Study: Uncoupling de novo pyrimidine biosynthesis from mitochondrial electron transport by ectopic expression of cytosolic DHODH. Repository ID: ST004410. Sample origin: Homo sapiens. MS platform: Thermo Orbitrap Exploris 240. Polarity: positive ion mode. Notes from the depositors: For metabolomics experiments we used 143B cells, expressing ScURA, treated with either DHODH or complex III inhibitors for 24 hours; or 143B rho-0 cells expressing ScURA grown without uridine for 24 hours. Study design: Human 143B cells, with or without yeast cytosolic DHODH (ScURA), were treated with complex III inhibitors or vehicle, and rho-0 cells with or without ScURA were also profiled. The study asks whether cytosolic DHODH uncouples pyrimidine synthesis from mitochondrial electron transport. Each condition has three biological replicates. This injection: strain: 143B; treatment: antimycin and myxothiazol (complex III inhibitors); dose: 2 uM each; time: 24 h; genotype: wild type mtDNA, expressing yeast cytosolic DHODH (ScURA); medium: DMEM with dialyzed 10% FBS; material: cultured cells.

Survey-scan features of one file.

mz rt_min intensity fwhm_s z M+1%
79.230 6.37 3.1e5 10 - -
223.108 6.37 1.8e5 16 - -
237.196 6.37 1.1e5 7 - -
182.091 6.37 1.1e5 21 - -
165.058 6.37 1.1e5 19 - -
182.093 6.37 8.1e4 15 - -
239.201 6.37 7.6e4 62 - -
198.097 6.37 6.7e4 10 - -
145.049 6.37 6.1e4 7 - -
184.088 6.38 3.6e5 8 - -
146.117 6.38 2.2e5 12 - -
107.049 6.38 9.3e4 15 - -
79.452 6.40 2.6e5 12 - -
184.073 6.40 9.5e4 21 - -
120.053 6.40 7.8e4 20 - -
79.008 6.42 3.0e5 4 - -
212.106 6.42 8.8e4 31 - -
181.038 6.43 9.2e5 15 - -
240.144 6.43 1.1e5 8 - -
220.118 6.45 2.8e5 5 - -
224.059 6.48 3.2e5 21 - -
198.089 6.50 7.2e4 7 - -
230.113 6.50 6.9e4 15 - -
488.204 6.50 6.7e4 20 - -
151.096 6.54 5.2e5 252 - -
222.097 6.56 7.0e4 11 - -
79.674 6.57 2.2e5 16 - -
78.786 6.57 2.1e5 16 - -
114.055 6.57 7.3e4 32 - -
132.066 6.59 1.3e5 10 - -
249.108 6.60 2.0e5 8 - -
235.092 6.63 2.1e5 7 - -
247.129 6.63 1.5e5 9 - -
819.073 6.63 1.1e5 24 - -
119.070 6.63 6.7e4 43 - -
873.575 6.65 1.0e5 10 - -
60.081 6.65 7.4e4 9 - -
394.048 6.67 1.1e5 24 - -
714.565 6.67 7.8e4 28 - -
713.045 6.67 6.9e4 10 - -
149.027 6.68 9.4e4 7 - -
275.135 6.70 4.5e5 9 1 11
78.786 6.70 2.5e5 7 - -
183.086 6.70 8.0e4 6 - -
344.091 6.71 1.4e5 8 - -
103.131 6.71 9.5e4 10 - -
371.113 6.71 7.9e4 9 - -
288.041 6.71 7.7e4 25 - -
173.021 6.74 7.4e4 6 - -
366.549 6.76 1.9e5 19 - -
367.547 6.76 1.3e5 22 - -
713.108 6.76 1.0e5 23 - -
194.070 6.76 7.7e4 24 - -
606.561 6.76 7.0e4 16 - -
71.037 6.76 6.9e4 17 - -
420.551 6.77 4.6e5 21 - -
416.557 6.77 2.9e5 14 - -
471.557 6.77 1.5e5 20 - -
558.051 6.77 8.5e4 11 - -
505.048 6.77 8.3e4 25 - -
415.558 6.77 6.3e4 16 - -
713.567 6.77 6.1e4 11 - -
445.554 6.77 6.0e4 22 - -
554.057 6.79 9.8e5 26 - -
550.063 6.79 4.9e5 24 - -
656.070 6.79 2.0e5 32 - -
720.055 6.79 1.6e5 28 - -
472.555 6.79 1.6e5 24 - -
279.119 6.79 1.5e5 9 - -
397.045 6.79 1.2e5 30 - -
158.154 6.79 1.0e5 21 - -
611.054 6.79 9.4e4 13 - -
284.047 6.79 7.2e4 19 - -
447.551 6.79 6.1e4 14 - -
393.051 6.80 6.8e5 25 - -
497.060 6.80 4.8e5 27 - -
662.061 6.80 2.7e5 26 - -
711.111 6.80 1.1e5 13 - -
715.105 6.80 1.0e5 27 - -
474.552 6.80 9.1e4 17 - -
721.055 6.82 9.2e5 32 - -
716.061 6.82 8.6e5 27 - -
503.051 6.82 2.6e5 26 - -
421.549 6.82 2.1e5 23 - -
291.038 6.82 1.5e5 27 - -
234.041 6.82 1.5e5 29 - -
664.058 6.82 1.3e5 30 - -
254.069 6.82 1.3e5 14 - -
385.129 6.82 1.2e5 9 - -
286.044 6.82 1.1e5 28 - -
390.055 6.82 8.3e4 9 - -
309.552 6.82 7.6e4 14 - -
196.067 6.82 7.5e4 31 - -
526.558 6.82 6.5e4 6 - -
817.076 6.82 6.3e4 25 - -
551.062 6.84 9.2e5 23 - -
419.552 6.84 6.7e5 21 - -
607.060 6.84 5.8e5 23 - -
606.062 6.84 5.0e5 20 - -
605.063 6.84 4.8e5 27 - -
